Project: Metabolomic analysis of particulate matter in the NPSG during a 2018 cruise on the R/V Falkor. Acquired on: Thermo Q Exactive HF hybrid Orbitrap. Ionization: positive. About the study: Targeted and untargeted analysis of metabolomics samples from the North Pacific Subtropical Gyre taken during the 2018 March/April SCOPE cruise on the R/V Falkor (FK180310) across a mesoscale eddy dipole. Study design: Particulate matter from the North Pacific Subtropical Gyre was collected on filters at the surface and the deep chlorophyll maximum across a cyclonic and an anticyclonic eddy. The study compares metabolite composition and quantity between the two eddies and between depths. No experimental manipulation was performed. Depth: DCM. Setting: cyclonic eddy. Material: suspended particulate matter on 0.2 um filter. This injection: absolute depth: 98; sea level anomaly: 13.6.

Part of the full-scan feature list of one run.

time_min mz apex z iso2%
13.04 245.025 3.3e5 - -
13.05 391.958 2.0e6 - -
13.07 365.011 6.5e5 - -
13.07 535.507 3.1e5 - -
13.08 368.943 4.8e5 1 -
13.08 810.908 4.4e5 1 53
13.08 367.958 3.1e5 - -
13.10 248.022 1.1e7 - -
13.10 363.016 5.1e6 - -
13.10 593.003 4.1e6 1 22
13.10 478.010 4.1e6 1 18
13.10 465.926 4.0e6 1 32
13.10 707.998 3.0e6 - -
13.10 230.995 2.6e6 - -
13.10 822.991 1.6e6 1 33
13.10 580.920 1.4e6 1 37
13.10 350.932 1.4e6 1 -
13.10 695.914 1.2e6 1 45
13.10 135.024 1.1e6 - -
13.10 250.018 9.8e5 - -
13.10 709.994 8.2e5 1 13
13.10 765.495 6.0e5 1 28
13.10 260.001 5.9e5 - -
13.10 481.904 5.8e5 - -
13.10 650.501 5.4e5 - -
13.10 393.955 5.3e5 1 -
13.10 575.977 4.4e5 - -
13.10 294.975 4.1e5 1 23
13.10 392.959 3.6e5 - -
13.10 880.488 3.4e5 1 -
13.11 133.028 2.2e7 - -
13.11 244.024 2.5e6 - -
13.11 596.897 3.4e5 - -
13.11 460.983 3.3e5 - -
13.14 708.996 5.9e5 - -
13.16 338.342 9.3e5 - -
13.16 292.942 7.3e5 - -
13.16 366.909 7.0e5 - -
13.16 282.279 4.3e5 - -
13.19 276.965 1.8e6 1 -
13.19 352.928 3.3e5 - -
13.21 137.983 6.0e5 - -
13.21 246.021 4.2e5 - -
13.21 252.977 3.3e5 - -
13.22 144.982 2.5e6 1 47
13.22 74.097 1.1e6 - -
13.22 87.092 6.7e5 - -
13.33 265.004 1.3e6 1 -
13.38 218.975 5.4e5 - -
13.41 223.977 3.8e5 - -
13.48 250.988 1.5e7 1 -
13.48 204.995 3.5e5 - -
13.69 268.014 1.0e6 - -
13.69 227.128 3.8e5 - -
13.92 355.934 3.3e5 - -
14.07 61.040 7.9e5 - -
14.18 312.041 7.5e5 - -
14.18 189.160 4.8e5 1 -
14.18 104.071 3.7e5 - -
14.23 87.092 8.4e5 - -
14.23 101.071 3.5e5 - -
14.35 296.046 1.5e6 - -
14.58 165.068 3.3e5 - -
15.02 124.044 3.4e5 - -
15.13 123.041 8.4e6 1 14
15.13 118.087 1.5e6 - -
15.13 87.092 7.5e5 - -
15.13 111.092 4.0e5 - -
16.75 87.092 8.0e5 - -
16.75 82.014 5.5e5 - -
16.76 175.119 2.7e6 1 -
17.42 141.051 1.7e6 - -
17.47 181.031 3.3e5 - -
18.08 139.018 1.7e6 - -
18.41 97.992 1.7e6 - -
18.64 100.025 6.9e5 - -
19.30 96.958 3.6e5 - -
19.32 122.007 1.2e6 1 -
19.39 120.972 1.2e6 1 16
19.41 162.929 5.9e5 - -
19.41 272.970 5.0e5 - -
19.42 137.984 3.1e5 - -
19.47 186.944 2.6e6 1 -
19.47 202.922 1.1e6 - -
19.48 62.061 2.0e6 - -
19.48 61.040 7.4e5 - -
19.51 188.942 3.7e5 - -
19.54 118.086 1.0e6 1 -
19.56 292.908 1.7e6 - -
19.57 308.886 4.7e5 - -
19.57 292.876 4.3e5 - -
19.57 332.901 3.0e5 - -
19.57 228.934 3.0e5 - -
19.59 226.937 1.7e6 - -
19.59 358.880 1.2e6 1 -
19.59 374.857 4.3e5 - -
19.60 118.086 9.3e5 - -
19.60 268.893 7.1e5 - -
19.60 398.872 6.3e5 - -
19.62 123.041 1.6e6 - -
19.62 83.061 8.4e5 - -
19.65 62.061 1.7e6 - -
19.69 214.090 1.5e6 - -
19.69 464.844 7.5e5 - -
19.72 62.061 1.7e6 - -
19.83 570.809 3.6e5 - -
19.83 129.333 3.3e5 - -
19.90 78.956 8.1e5 - -
20.05 129.333 3.8e5 - -
20.08 78.956 1.8e6 - -
20.09 250.892 6.1e6 - -
20.09 502.838 8.6e5 - -
20.09 524.821 5.5e5 - -
20.09 252.890 5.2e5 - -
20.09 625.793 3.6e5 - -
20.11 440.839 8.7e5 - -
20.11 517.865 4.5e5 - -
20.12 396.849 2.7e6 - -
20.12 160.901 3.8e5 - -
20.12 292.883 3.5e5 - -
20.14 146.926 1.0e6 - -
20.14 312.892 9.5e5 - -
20.14 732.804 7.2e5 - -
20.14 586.821 6.7e5 - -
20.14 651.826 5.7e5 - -
20.14 609.834 4.1e5 - -
20.15 608.803 4.8e5 - -
20.18 144.927 1.4e7 1 1
20.18 290.884 5.7e6 - -
20.18 356.856 3.5e6 1 -
20.18 184.920 2.5e6 - -
20.18 462.820 1.6e6 1 -
20.18 564.839 8.5e5 - -
20.18 224.912 4.7e5 - -
20.18 861.781 4.3e5 - -
20.20 334.874 1.7e6 - -
20.20 542.857 1.1e6 - -
20.20 502.813 9.5e5 - -
20.20 682.826 5.9e5 - -
20.20 330.877 4.2e5 - -
20.24 83.061 7.1e5 - -
20.24 268.902 4.4e5 - -
20.27 598.843 4.0e5 - -
20.29 480.857 8.3e5 - -
20.29 630.785 4.3e5 - -
20.32 78.956 1.7e6 - -
20.32 794.804 3.5e5 - -
20.33 396.874 8.5e5 - -
20.33 819.790 6.2e5 - -
20.33 816.786 4.7e5 - -
20.33 640.835 4.5e5 - -
20.33 692.785 4.1e5 - -
20.33 746.799 3.8e5 - -
20.35 418.856 1.2e6 - -
20.35 648.822 8.9e5 - -
20.35 777.799 6.3e5 - -
20.35 228.910 4.7e5 - -
20.35 754.785 4.0e5 - -
20.36 830.781 4.2e5 - -
20.39 626.839 4.1e5 - -
20.40 568.785 1.0e6 - -
20.40 670.804 6.2e5 - -
20.40 710.822 5.0e5 - -
20.40 608.777 4.2e5 - -
20.40 715.798 3.1e5 - -
20.43 724.817 6.8e5 - -
20.43 546.802 5.0e5 - -
20.45 620.825 3.4e5 - -
20.46 788.790 4.5e5 - -
20.46 714.768 3.7e5 - -
20.48 674.749 4.3e5 - -
20.52 436.841 4.1e5 - -
20.58 662.816 5.0e5 - -
20.60 652.766 4.2e5 - -
20.71 797.808 3.5e5 - -
20.76 314.903 5.7e6 - -
20.76 742.758 1.2e6 - -
20.76 850.790 5.4e5 - -
20.80 404.887 4.4e5 - -
20.80 704.808 4.1e5 - -
20.82 442.901 2.1e6 1 -
20.85 382.905 3.5e5 - -
20.88 466.887 4.0e5 - -
20.89 426.869 4.3e5 - -
20.89 866.726 3.2e5 - -
20.92 751.775 6.6e5 - -
20.95 695.851 5.1e5 - -
20.95 129.333 4.7e5 - -
20.97 342.886 1.1e6 - -
20.97 854.296 8.0e5 - -
20.97 866.759 4.7e5 - -
20.97 531.832 4.0e5 - -
20.97 877.748 3.3e5 - -
20.99 105.043 1.0e6 - -
20.99 718.835 3.5e5 - -
21.01 252.928 5.7e6 - -
21.01 358.893 2.6e6 - -
21.01 826.740 1.3e6 - -
21.01 320.904 6.3e5 - -
21.01 739.815 5.7e5 - -
